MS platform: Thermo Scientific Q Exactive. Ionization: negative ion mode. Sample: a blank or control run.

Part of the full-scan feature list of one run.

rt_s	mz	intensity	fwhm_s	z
353	850.022	4.8e5	3	-
353	144.024	4.6e5	16	-
353	308.031	3.6e5	8	-
353	551.446	3.3e5	5	-
353	727.520	2.8e5	5	-
353	552.035	7.3e6	10	-
353	305.194	1.9e6	6	1
353	838.042	1.6e6	7	2
353	387.270	1.1e6	6	1
353	686.017	5.8e5	13	2
353	469.354	5.2e5	6	-
353	985.007	3.9e5	10	-
353	390.034	3.7e5	8	-
353	82.003	3.4e5	4	-
354	920.546	7.0e5	6	-
354	891.024	3.5e5	8	-
354	932.024	3.5e5	2	-
354	881.049	3.4e5	7	-
354	768.522	3.1e5	6	-
354	209.999	2.6e5	5	-
354	963.051	2.5e5	6	-
354	141.072	1.3e6	2	-
354	142.022	1.2e6	4	-
354	141.000	9.1e5	4	-
354	141.041	5.8e5	7	-
355	141.178	2.9e5	11	-
356	304.852	1.5e6	5	-
356	386.782	8.7e5	8	1
356	143.023	7.2e5	17	-
356	468.703	4.2e5	8	-
356	222.913	1.7e6	5	-
356	821.002	5.8e5	17	-
356	645.016	4.2e5	10	-
356	82.003	2.6e5	9	-
357	140.963	1.1e7	4	1
357	141.071	7.9e6	3	1
357	768.020	6.1e5	3	1
358	223.128	1.0e6	4	1
358	305.196	8.6e5	4	1
358	119.017	5.7e5	5	-
358	387.273	4.4e5	5	-
358	553.011	3.1e5	11	-
358	141.071	8.3e6	3	1
358	222.913	1.5e6	5	-
358	427.018	1.4e6	17	-
358	304.852	1.3e6	4	-
358	509.021	7.0e5	17	1
359	140.963	1.1e7	6	-
359	345.015	2.6e6	19	-
359	656.996	9.6e5	17	-
359	738.999	7.6e5	18	1
359	410.987	6.9e5	15	-
359	492.990	6.6e5	21	-
359	903.005	5.4e5	16	1
359	138.988	3.1e5	23	-
360	417.322	3.6e5	26	1
361	143.991	1.4e6	4	-
361	574.993	7.4e5	20	-
361	141.042	3.1e5	5	-
361	263.012	2.1e6	15	1
361	181.009	1.5e6	16	1
361	124.002	3.5e5	5	-
361	346.019	3.1e5	10	-
361	463.012	2.8e5	10	-
361	328.984	2.6e5	30	-
362	141.070	7.6e6	3	-
362	179.038	8.8e5	7	-
362	142.996	2.4e5	15	-
363	389.291	4.6e5	26	-
363	381.009	3.0e5	16	-
363	105.017	2.7e5	6	-
363	141.071	6.9e6	2	-
363	140.964	6.7e6	5	-
363	222.915	6.9e5	5	-
363	304.855	4.9e5	4	-
364	99.006	9.6e5	23	-
365	141.070	6.3e6	6	-
365	83.025	6.2e5	8	-
365	307.998	3.0e5	12	-
366	299.006	4.5e5	21	1
367	390.001	3.8e5	7	1
367	119.017	1.6e6	10	-
367	179.038	1.4e6	7	-
367	120.035	4.1e5	11	-
367	141.001	3.1e5	5	-
367	225.994	3.1e5	10	-
367	155.071	2.8e5	7	-
368	143.991	2.8e6	8	-
369	113.061	2.9e5	6	-
369	73.029	2.6e5	12	-
370	147.946	5.7e5	24	1
371	126.905	1.2e6	10	-
372	141.071	2.9e6	5	-
372	156.991	1.5e6	31	1
372	158.939	2.6e5	21	-
374	121.030	2.1e6	34	1
374	121.031	2.0e6	39	1
374	104.021	7.6e5	20	-
374	105.017	1.5e6	21	-
374	165.038	4.7e5	19	-
375	146.966	2.9e6	9	-
375	116.929	3.4e5	17	-
376	160.935	4.7e5	15	-
377	86.000	1.9e6	68	1
377	140.964	1.6e6	5	-
377	125.899	4.3e5	22	-
378	140.963	1.3e6	5	-
378	103.040	2.4e5	50	-
378	126.905	6.8e5	7	-
378	125.900	5.6e5	23	-
381	234.976	8.7e5	28	-
381	105.990	1.8e6	574	-
381	117.019	3.7e5	10	-
382	132.868	9.8e5	17	-
382	134.865	5.1e5	18	-
382	236.971	3.5e5	27	-
382	180.923	3.2e5	16	-
382	136.863	2.6e5	17	-
383	123.902	1.4e6	22	-
383	134.866	3.1e5	18	-
383	87.009	3.8e5	311	-
384	141.071	8.2e5	4	-
384	140.964	6.7e5	4	-
384	145.050	3.6e5	15	-
384	140.963	8.6e5	4	-
386	217.003	3.0e6	27	1
386	141.070	8.3e5	4	-
386	174.992	2.6e5	23	-
387	140.964	7.7e5	4	-
388	201.025	5.6e5	27	-
389	75.008	9.2e5	47	-
389	140.964	6.9e5	4	-
389	141.071	6.1e5	4	-
392	141.071	4.9e5	3	-
393	103.004	3.5e5	12	1
394	140.963	3.9e5	5	-
398	141.070	4.1e5	11	-
402	140.963	4.1e5	8	-
403	165.019	3.0e5	22	-
405	141.071	3.8e5	6	-
407	140.964	4.1e5	5	-
409	121.031	1.3e6	37	-
412	141.070	4.0e5	4	-
413	140.964	3.4e5	5	-
417	140.963	3.8e5	9	1
422	140.963	3.8e5	4	-
423	141.070	3.8e5	3	-
425	140.964	3.8e5	7	-
426	121.030	2.5e6	93	-
430	140.963	3.2e5	4	-
431	140.964	3.2e5	4	-
434	140.963	3.0e5	3	-
435	141.071	3.4e5	7	-
435	182.988	8.1e5	567	-
436	104.021	2.7e5	133	-
439	141.070	3.7e5	8	-
441	141.071	3.3e5	3	-
442	161.046	2.5e5	48	-
443	140.963	3.7e5	10	-
445	103.004	7.7e5	63	-
447	105.017	5.5e5	135	-
447	140.963	3.5e5	3	-
448	141.071	3.2e5	4	1
452	141.070	3.5e5	14	-
452	131.035	3.2e5	49	1
453	121.031	8.0e5	19	-
455	141.071	3.3e5	7	-
456	140.963	3.5e5	17	-
461	141.070	3.2e5	7	-
468	141.071	3.4e5	7	-
470	117.020	9.2e5	53	-
472	141.071	2.6e5	2	-
474	121.031	9.3e5	14	-
477	140.963	3.3e5	8	-
485	140.963	3.2e5	6	-
489	141.070	3.5e5	7	-
491	140.964	3.4e5	2	-
493	140.963	3.9e5	6	-
494	141.071	3.7e5	4	-
496	121.030	1.8e6	14	-
498	141.071	3.9e5	4	-
499	140.963	3.2e5	2	-
502	140.964	3.9e5	5	-
503	141.071	3.4e5	3	-
504	121.031	1.9e6	7	1
507	121.030	1.9e6	8	-
507	140.964	3.9e5	5	-
511	141.070	4.0e5	13	-
512	121.031	1.8e6	8	-
513	141.071	3.0e5	7	-
515	140.964	3.4e5	4	-
522	141.071	3.4e5	6	-
523	140.964	3.3e5	1	-
524	96.960	1.1e6	28	-
524	140.963	3.4e5	3	-
524	141.071	3.5e5	6	-
531	217.003	2.2e6	60	-
531	141.070	3.4e5	8	1
531	174.992	2.9e5	59	1
534	140.963	3.2e5	5	-
